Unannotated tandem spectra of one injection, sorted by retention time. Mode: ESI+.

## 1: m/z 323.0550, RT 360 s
84.9600 = 148, 114.9565 = 147, 117.9459 = 133, 142.0685 = 321, 161.9695 = 226, 173.0742 = 220, 181.1331 = 179, 186.8602 = 130,
202.8528 = 145, 213.1056 = 132, 218.8492 = 136, 220.8638 = 209, 236.8613 = 685, 238.0384 = 171, 248.8584 = 629, 258.8437 = 709,
276.8537 = 2318, 276.8997 = 126, 279.0654 = 2986, 281.8594 = 338, 299.8688 = 404, 323.0554 = 10000

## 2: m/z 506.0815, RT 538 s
265.9885 = 2345, 283.9991 = 2700, 291.0381 = 1052, 303.0381 = 547, 319.0152 = 10000, 337.0256 = 3506, 435.0447 = 867, 460.0943 = 486,
506.0823 = 7217

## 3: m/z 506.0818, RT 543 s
265.9885 = 2668, 283.9990 = 2612, 291.0383 = 1186, 303.0370 = 525, 319.0153 = 10000, 337.0258 = 3228, 435.0445 = 875, 460.0952 = 315,
506.0824 = 6382

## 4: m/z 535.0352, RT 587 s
142.0687 = 945, 144.0844 = 878, 183.9516 = 705, 188.0742 = 8340, 201.9619 = 359, 259.9704 = 361, 260.9774 = 330, 276.9318 = 264,
277.9808 = 294, 278.9887 = 394, 293.9580 = 1836, 294.9422 = 241, 301.9808 = 2742, 302.9887 = 10000, 313.9803 = 216, 319.9940 = 385,
347.9688 = 1394, 348.9764 = 4636, 535.0356 = 4570

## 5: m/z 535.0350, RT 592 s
119.0161 = 267, 142.0685 = 840, 144.0841 = 992, 183.9515 = 906, 188.0740 = 8662, 201.9631 = 350, 259.9701 = 383, 260.9778 = 375,
276.9310 = 259, 277.9811 = 331, 278.9883 = 330, 293.9577 = 1943, 294.9418 = 413, 301.9806 = 2957, 302.9884 = 10000, 319.9923 = 436,
347.9687 = 1344, 348.9763 = 4827, 535.0355 = 4990

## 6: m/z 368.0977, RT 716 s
143.0347 = 105, 174.1252 = 93, 190.0323 = 172, 191.0358 = 326, 191.9370 = 87, 192.0276 = 156, 193.0312 = 167, 200.0740 = 612,
201.0774 = 683, 201.1567 = 88, 202.0685 = 601, 203.0729 = 667, 212.0740 = 1058, 213.0775 = 1622, 214.0687 = 892, 215.0731 = 1368,
248.0582 = 257, 249.0611 = 555, 368.0987 = 10000

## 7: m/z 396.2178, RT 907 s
155.9614 = 555, 168.0345 = 627, 171.9926 = 1317, 173.0103 = 473, 175.9877 = 1504, 182.0508 = 573, 186.0086 = 1065, 190.0032 = 1805,
196.0661 = 537, 200.0240 = 794, 204.0194 = 573, 210.0821 = 543, 226.0398 = 508, 256.0875 = 488, 308.1184 = 667, 310.1338 = 1436,
312.1510 = 1085, 314.1651 = 3340, 332.1760 = 10000, 350.1865 = 5771, 355.1937 = 994, 368.1989 = 853

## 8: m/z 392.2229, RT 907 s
149.0235 = 4043, 150.0268 = 1788, 167.0340 = 337, 306.1399 = 205, 308.1543 = 1058, 310.1698 = 2844, 326.1655 = 424, 328.1807 = 10000,
346.1911 = 3447, 351.1997 = 450, 364.2011 = 228

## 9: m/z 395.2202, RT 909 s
116.9724 = 2208, 116.9848 = 1825, 131.0003 = 1608, 143.0004 = 1135, 145.0158 = 1650, 158.9951 = 3481, 170.9951 = 2251, 173.0109 = 4294,
174.9902 = 5283, 177.0057 = 2351, 181.0525 = 1226, 185.0108 = 2197, 187.0266 = 1470, 189.0057 = 4993, 195.0681 = 1113, 199.0266 = 1476,
203.0215 = 1268, 209.0836 = 1261, 313.1671 = 4368, 331.1779 = 10000, 349.1886 = 4561, 354.1966 = 2371

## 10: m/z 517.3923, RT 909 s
197.0119 = 543, 213.0066 = 1149, 214.9859 = 2202, 229.0016 = 5757, 230.9806 = 703, 232.9964 = 779, 239.0587 = 504, 241.0381 = 527,
247.0120 = 988, 255.0532 = 830, 257.0329 = 1223, 394.1357 = 457, 408.1170 = 520, 410.1317 = 2944, 412.1472 = 2583, 428.1424 = 566,
430.1582 = 7446, 435.1632 = 1787, 448.1688 = 10000, 453.1739 = 7378, 471.1852 = 3086, 517.3928 = 3792

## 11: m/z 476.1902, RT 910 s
174.9905 = 819, 185.0106 = 916, 189.0059 = 1555, 203.0216 = 692, 227.0585 = 597, 262.8791 = 903, 265.8761 = 639, 280.8896 = 876,
284.8849 = 789, 351.1826 = 927, 353.1979 = 2659, 394.1365 = 640, 408.1180 = 822, 410.1321 = 3086, 412.1482 = 2245, 428.1435 = 590,
430.1577 = 9419, 430.7017 = 679, 435.1626 = 1252, 448.1687 = 10000, 453.1752 = 5356, 471.1866 = 1813

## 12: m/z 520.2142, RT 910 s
191.0365 = 698, 218.0603 = 433, 232.0759 = 891, 246.0910 = 1279, 260.1068 = 1725, 261.1141 = 687, 274.1228 = 1561, 275.1308 = 487,
286.9880 = 421, 288.1382 = 445, 311.0255 = 508, 316.1694 = 688, 339.0545 = 519, 367.0872 = 425, 395.1182 = 739, 415.1462 = 1065,
433.1552 = 2045, 438.1607 = 1495, 451.1664 = 4895, 456.1714 = 10000, 474.1821 = 7856, 479.1885 = 1129

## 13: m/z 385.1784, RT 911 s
90.9777 = 208, 268.2008 = 217, 324.3268 = 830, 385.1793 = 10000

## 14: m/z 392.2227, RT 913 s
149.0234 = 1302, 150.0274 = 637, 308.1531 = 701, 310.1702 = 2491, 326.1651 = 407, 328.1805 = 10000, 346.1909 = 3906, 351.1949 = 1171,
364.2019 = 205

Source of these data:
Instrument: Q Exactive
Study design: A standard mixture of siderophores was infused with a mixture of metals (Zn, Fe, Cu, Co, Ni, Mn) to study metal binding. Runs compare metal addition at 50 and 100 concentration versus no added metal, at acidic and basic pH.
Dose: 100
Treatment: mixed metals added (Zn, Fe, Cu, Co, Ni, Mn)
Run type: standard
Material: siderophore standard mixture
Setting: pH 2
Dataset: Siderophore Standard Mixture with mixed metal additions (Cu,Zn,Fe,Ni,Co,Mn)
Accession: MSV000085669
